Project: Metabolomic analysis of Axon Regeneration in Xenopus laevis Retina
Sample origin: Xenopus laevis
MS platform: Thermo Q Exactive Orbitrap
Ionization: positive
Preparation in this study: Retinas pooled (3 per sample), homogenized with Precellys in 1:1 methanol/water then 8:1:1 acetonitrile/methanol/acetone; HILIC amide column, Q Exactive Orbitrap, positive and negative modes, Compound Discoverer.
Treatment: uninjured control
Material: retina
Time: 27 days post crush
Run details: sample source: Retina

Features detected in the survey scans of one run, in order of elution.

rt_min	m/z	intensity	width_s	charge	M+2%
1.39	83.0608	1.6e6	4	1	-
1.39	263.0880	1.4e6	4	1	5
1.39	360.3610	1.3e6	4	1	3
1.39	282.3145	1.2e6	4	1	16
1.39	87.1001	1.1e6	4	-	-
1.39	353.1440	1.1e6	4	1	-
1.39	300.3249	1.1e6	4	1	-
1.39	217.1040	1.0e6	4	1	-
1.39	233.2005	9.5e5	4	1	-
1.39	318.2910	9.3e5	4	1	28
1.39	125.1071	9.2e5	4	1	-
1.39	324.1499	9.0e5	4	1	-
1.39	305.1559	8.3e5	4	1	-
1.39	273.1662	7.9e5	4	1	-
1.39	300.2006	7.4e5	4	-	-
1.39	337.1451	7.4e5	4	1	-
1.39	261.1299	7.1e5	4	1	-
1.39	139.1226	7.0e5	4	1	-
1.39	277.1131	6.2e5	4	1	-
1.39	132.1016	6.0e5	4	-	-
1.39	346.3091	5.3e5	4	1	-
1.39	228.2679	5.1e5	4	1	-
1.39	118.1226	5.1e5	4	1	-
1.39	69.0453	4.8e5	4	-	-
1.39	196.2054	4.6e5	4	1	-
1.39	349.1819	4.5e5	4	1	-
1.39	79.9902	4.4e5	4	-	-
1.39	331.2078	4.2e5	4	1	-
1.39	141.1382	4.1e5	4	-	-
1.39	95.0606	4.0e5	4	-	-
1.39	155.1440	3.9e5	4	-	-
1.39	144.9817	3.7e5	4	-	-
1.39	326.3768	3.5e5	4	1	-
1.39	664.4604	3.5e5	4	-	-
1.39	81.0452	3.4e5	4	-	-
1.39	123.0790	3.4e5	4	-	-
1.39	100.1122	3.2e5	4	-	-
1.39	493.3116	3.2e5	4	1	-
1.39	328.2317	3.2e5	5	-	-
1.39	182.1898	3.2e5	4	-	-
1.39	118.0862	3.2e5	4	-	-
1.39	318.2779	3.2e5	4	1	-
1.39	130.1588	3.0e5	4	-	-
1.39	313.1973	3.0e5	4	1	-
1.39	116.1070	3.0e5	4	-	-
1.39	111.0917	2.8e5	4	-	-
1.39	153.1382	2.7e5	4	-	-
1.39	444.3302	2.7e5	4	1	-
1.39	203.1748	2.7e5	4	-	-
1.39	240.1797	2.6e5	4	-	-
1.39	90.9769	2.5e5	4	-	-
1.39	342.3354	2.5e5	4	1	-
1.39	371.0908	2.5e5	4	1	-
1.39	242.2834	2.4e5	4	1	-
1.39	478.2911	2.4e5	4	1	32
1.39	119.1178	2.4e5	4	-	-
1.39	597.3376	2.3e5	4	1	-
1.39	527.2727	2.3e5	4	-	-
1.39	365.1558	2.3e5	4	-	-
1.39	631.2985	2.3e5	4	1	40
1.39	270.2782	2.2e5	4	-	-
1.39	641.3638	2.2e5	4	1	-
1.39	296.2936	2.2e5	4	-	-
1.39	321.1298	2.1e5	4	1	-
1.39	312.2885	2.1e5	4	1	-
1.39	587.2726	2.1e5	4	1	35
1.39	553.3115	2.0e5	4	1	-
1.39	215.1247	2.0e5	4	-	-
1.39	368.4237	2.0e5	4	1	-
1.39	314.3040	2.0e5	4	1	-
1.39	308.2420	1.9e5	5	1	-
1.39	212.1486	1.9e5	4	-	-
1.39	114.1277	1.9e5	4	-	-
1.39	366.2907	1.9e5	4	1	26
1.39	472.3613	1.9e5	4	-	-
1.39	483.2466	1.9e5	4	1	31
1.39	449.2856	1.9e5	4	1	-
1.39	372.2577	1.9e5	4	1	-
1.39	708.4865	1.8e5	4	1	-
1.39	160.1327	1.8e5	4	-	-
1.39	537.3377	1.8e5	4	1	-
1.39	313.3200	1.8e5	4	-	-
1.39	195.1221	1.8e5	4	-	-
1.39	348.3248	1.7e5	4	1	18
1.39	409.1818	1.7e5	4	-	-
1.39	301.0741	1.7e5	5	-	-
1.39	742.4474	1.7e5	4	1	-
1.39	285.2891	1.7e5	4	-	-
1.39	91.0544	1.7e5	4	-	-
1.39	251.1844	1.6e5	4	-	-
1.39	127.1228	1.6e5	4	-	-
1.39	270.3145	1.6e5	4	-	-
1.39	277.1039	1.6e5	4	-	-
1.39	453.2079	1.6e5	4	-	-
1.39	685.3897	1.5e5	4	-	-
1.39	509.2857	1.5e5	4	1	-
1.39	233.0778	1.5e5	4	-	-
1.39	675.3244	1.5e5	4	1	36
1.39	97.0762	1.5e5	4	-	-
1.55	263.0879	1.7e6	4	1	4
1.55	282.3145	1.7e6	4	1	19
1.55	360.3610	1.5e6	4	1	3
1.55	300.3249	1.4e6	4	1	-
1.55	353.1440	1.4e6	4	1	5
1.55	95.0606	1.4e6	4	-	-
1.55	102.1279	1.3e6	4	-	-
1.55	125.1071	1.2e6	4	1	-
1.55	233.2004	1.2e6	4	1	-
1.55	318.2910	1.1e6	4	1	33
1.55	324.1499	1.1e6	4	1	-
1.55	344.2266	1.1e6	4	1	-
1.55	69.0453	1.0e6	4	-	-
1.55	79.9901	1.0e6	4	-	-
1.55	217.1040	1.0e6	4	1	-
1.55	337.1451	9.7e5	4	1	-
1.55	273.1662	9.3e5	4	1	-
1.55	305.1559	9.3e5	4	1	-
1.55	300.2006	8.7e5	4	1	-
1.55	81.0451	8.6e5	4	-	-
1.55	139.1225	8.5e5	4	1	-
1.55	103.0948	8.5e5	4	-	-
1.55	118.1225	8.3e5	4	-	-
1.55	388.2525	8.2e5	4	1	-
1.55	532.3824	8.1e5	4	1	-
1.55	261.1299	7.7e5	4	1	-
1.55	132.1016	7.4e5	4	-	-
1.55	123.0789	7.2e5	4	-	-
1.55	346.3091	7.2e5	4	1	-
1.55	277.1131	6.9e5	4	1	-
1.55	576.4085	6.8e5	4	1	6
1.55	566.3433	6.7e5	4	1	28
1.55	228.2678	6.5e5	4	1	-
1.55	610.3694	6.5e5	4	1	33
1.55	90.9769	5.9e5	5	-	-
1.55	432.2787	5.7e5	4	1	-
1.55	620.4344	5.7e5	4	1	8
1.55	349.1819	5.3e5	4	-	-
1.55	196.2054	5.3e5	4	1	-
1.55	141.1382	5.2e5	4	-	-
1.55	118.0862	5.2e5	4	-	-
1.55	488.3562	5.2e5	4	1	-
1.55	111.0917	5.2e5	4	-	-
1.55	100.1123	5.1e5	4	-	-
1.55	155.1440	5.0e5	4	-	-
1.55	326.3769	4.9e5	4	1	-
1.55	654.3955	4.6e5	4	1	31
1.55	522.3173	4.6e5	4	1	31
1.55	328.2317	4.4e5	4	1	-
1.55	89.1157	4.3e5	4	-	-
1.55	331.2078	4.2e5	4	1	-
1.55	318.2780	4.1e5	4	1	-
1.55	116.1069	4.0e5	4	-	-
1.55	476.3048	3.9e5	4	1	-
1.55	240.1797	3.9e5	4	-	-
1.55	130.1587	3.8e5	4	-	-
1.55	393.2078	3.8e5	4	1	-
1.55	203.1748	3.8e5	4	-	-
1.55	144.9817	3.7e5	4	-	-
1.55	371.0909	3.7e5	4	1	-
1.55	698.4215	3.6e5	4	1	28
1.55	296.2936	3.6e5	4	-	-
1.55	342.3354	3.5e5	4	1	-
1.55	312.2884	3.4e5	4	-	-
1.55	182.1898	3.4e5	4	1	-
1.55	270.2782	3.3e5	4	-	-
1.55	313.1973	3.3e5	4	-	-
1.55	493.3117	3.2e5	4	1	-
1.55	664.4606	3.2e5	4	1	-
1.55	153.1381	3.0e5	4	-	-
1.55	114.1277	3.0e5	4	-	-
1.55	147.1204	2.9e5	4	-	-
1.55	97.0762	2.9e5	4	-	-
1.55	242.2833	2.9e5	4	1	-
1.55	168.1571	2.9e5	4	-	-
1.55	478.2913	2.9e5	4	1	26
1.55	94.0654	2.9e5	5	-	-
1.55	597.3377	2.8e5	4	1	-
1.55	86.0979	2.8e5	4	-	-
1.55	368.4236	2.8e5	4	1	-
1.55	444.3302	2.8e5	4	1	-
1.55	553.3118	2.6e5	4	1	-
1.55	527.2726	2.6e5	4	1	28
1.55	409.1820	2.6e5	4	-	-
1.55	631.2988	2.5e5	4	1	36
1.55	365.1559	2.5e5	4	-	-
1.55	313.3200	2.5e5	4	1	-
1.55	119.1178	2.5e5	4	-	-
1.55	742.4476	2.5e5	4	1	27
1.55	114.1107	2.5e5	4	-	-
1.55	195.1221	2.5e5	4	-	-
1.55	212.1485	2.4e5	4	-	-
1.55	641.3637	2.4e5	4	1	-
1.55	587.2725	2.4e5	4	1	41
1.55	314.3041	2.4e5	4	-	-
1.55	215.1247	2.4e5	4	-	-
1.55	106.0652	2.3e5	4	-	-
1.55	101.1075	2.2e5	4	-	-
1.55	321.1298	2.2e5	4	-	-
1.55	330.3143	2.2e5	4	1	-
1.55	348.3248	2.2e5	4	1	-
